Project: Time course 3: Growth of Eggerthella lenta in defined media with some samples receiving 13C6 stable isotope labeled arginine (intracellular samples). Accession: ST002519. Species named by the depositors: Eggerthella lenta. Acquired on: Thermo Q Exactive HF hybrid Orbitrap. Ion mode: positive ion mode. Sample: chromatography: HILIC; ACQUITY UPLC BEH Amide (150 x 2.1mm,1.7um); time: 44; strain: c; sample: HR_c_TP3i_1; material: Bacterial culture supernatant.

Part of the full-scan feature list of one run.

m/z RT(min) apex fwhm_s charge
459.8984 6.92 5.5e4 4 -
119.0857 6.92 5.1e4 19 -
345.1847 6.93 3.9e5 4 1
291.9753 6.93 1.7e5 3 -
280.8188 6.93 1.2e5 7 -
173.1285 6.93 6.7e4 5 -
214.1260 6.93 5.8e4 8 -
375.9367 6.93 5.2e4 3 -
274.8738 6.93 4.7e4 8 -
75.0318 6.93 4.3e4 5 -
133.0993 6.94 6.6e5 4 1
131.6762 6.94 9.5e4 4 -
132.5298 6.94 9.3e4 4 -
69.0701 6.94 4.8e4 7 -
112.8959 6.95 2.9e5 11 -
114.8929 6.95 8.7e4 10 -
282.8162 6.95 7.6e4 6 -
196.1836 6.95 4.9e4 5 -
88.0758 6.96 4.7e5 5 -
214.0705 6.96 2.4e5 6 -
142.0038 6.96 1.4e5 4 -
214.0571 6.96 9.1e4 8 -
200.0745 6.96 4.3e4 36 -
213.9755 6.96 4.1e4 20 -
70.0653 6.97 2.8e5 18 -
132.1321 6.97 1.3e5 6 -
176.0918 6.97 9.8e4 3 -
214.0606 6.97 8.2e4 28 -
353.9445 6.97 5.7e4 9 -
437.9057 6.97 5.7e4 6 -
196.1538 6.97 5.6e4 3 -
439.0335 6.97 5.2e4 5 -
78.0423 6.97 4.2e4 9 -
198.1769 6.98 1.8e5 7 -
152.0476 7.01 6.4e4 34 -
214.0440 7.01 4.8e4 9 -
77.0390 7.02 5.7e5 4 -
214.0502 7.02 5.3e4 12 -
214.9777 7.03 6.6e4 5 -
148.1123 7.03 5.3e4 24 -
231.1298 7.03 5.2e4 8 -
352.8167 7.03 5.1e4 6 -
90.0551 7.04 3.4e5 17 -
214.1315 7.04 7.1e4 6 -
139.9150 7.04 6.9e4 11 -
197.1683 7.04 5.4e4 9 -
174.8960 7.04 4.1e4 11 -
231.1030 7.05 5.3e4 17 -
268.8547 7.06 7.7e4 6 -
196.2208 7.06 4.7e4 23 -
78.0422 7.06 4.1e4 5 -
115.0868 7.07 6.5e5 41 -
73.0762 7.07 1.3e5 10 -
214.1122 7.09 1.6e5 12 -
214.0638 7.09 1.1e5 8 -
214.0534 7.09 5.7e4 14 -
214.1495 7.10 2.4e5 7 -
196.1799 7.10 1.2e5 8 -
214.1190 7.10 1.0e5 7 -
231.1291 7.10 5.5e4 5 -
72.0809 7.11 6.2e5 2 -
114.0915 7.11 2.2e5 25 -
269.9830 7.11 2.0e5 5 -
204.1235 7.11 1.2e5 4 -
105.0700 7.11 9.7e4 15 -
263.0248 7.11 5.0e4 5 -
363.1211 7.11 4.2e4 4 -
214.1384 7.11 4.1e4 6 -
69.0700 7.12 4.9e5 4 1
232.0271 7.12 3.4e5 4 -
139.1192 7.12 1.3e5 3 -
138.1222 7.12 1.3e5 4 -
345.1848 7.12 9.1e4 4 -
91.1133 7.12 8.2e4 4 -
448.2106 7.12 7.5e4 3 -
213.2075 7.12 6.8e4 12 -
277.0247 7.12 5.4e4 6 -
186.9813 7.12 5.3e4 43 -
137.1189 7.12 5.1e4 4 -
198.1743 7.12 5.1e4 13 -
234.0270 7.12 5.0e4 5 -
447.2031 7.12 4.9e4 2 -
319.1168 7.12 4.8e4 2 -
400.0698 7.12 4.1e4 2 -
317.1161 7.12 4.0e4 2 -
371.3162 7.12 4.0e4 8 -
92.0370 7.13 1.8e5 23 -
254.0084 7.13 1.0e5 6 -
175.1192 7.13 9.5e4 4 -
273.0538 7.13 6.9e4 3 -
362.1138 7.13 6.3e4 4 -
283.9985 7.13 4.6e4 4 -
92.1104 7.13 4.3e4 4 -
446.1360 7.13 4.2e4 4 -
120.1035 7.14 6.7e5 5 -
221.0927 7.14 1.1e5 3 -
214.1454 7.15 2.1e5 4 -
89.1074 7.15 5.3e4 18 -
60.0446 7.16 2.0e5 14 -
84.0809 7.16 1.4e5 25 -
